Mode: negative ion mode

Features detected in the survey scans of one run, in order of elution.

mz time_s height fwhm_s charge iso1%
601.073 334 1.0e1 11 - -
471.125 335 1.6e1 9 - -
593.156 336 7.1e0 7 - -
523.345 338 1.3e1 4 - -
298.793 338 1.1e1 10 - -
234.877 338 7.1e0 7 - -
260.825 339 1.0e1 8 - -
219.830 340 7.0e0 9 - -
595.088 342 1.3e1 12 - -
103.921 342 8.1e0 7 - -
308.784 343 1.6e1 6 - -
649.249 343 1.5e1 11 - -
625.172 343 1.3e1 5 - -
214.827 344 6.1e0 6 - -
410.757 344 6.1e0 10 - -
779.305 345 1.6e1 14 - -
102.943 346 1.2e1 10 - -
188.888 347 1.2e1 8 - -
542.742 347 5.1e0 9 - -
219.834 350 1.3e1 6 - -
103.922 351 7.3e0 5 - -
342.857 352 1.1e1 7 - -
104.932 352 5.1e0 13 - -
270.864 353 1.1e1 26 - -
678.237 354 1.5e1 8 - -
218.829 355 1.0e1 5 - -
145.900 356 1.6e1 30 - -
917.115 356 7.1e0 7 - -
222.826 357 7.1e0 17 - -
100.933 358 1.1e1 11 - -
189.888 358 1.0e1 11 - -
103.921 359 7.1e0 10 - -
237.870 359 5.1e0 6 - -
301.790 360 1.3e1 6 - -
331.174 360 1.3e1 5 - -
192.892 360 6.1e0 5 - -
187.892 361 1.0e1 10 - -
146.937 362 1.2e1 11 - -
545.200 363 9.1e0 6 - -
303.790 364 1.4e1 9 - -
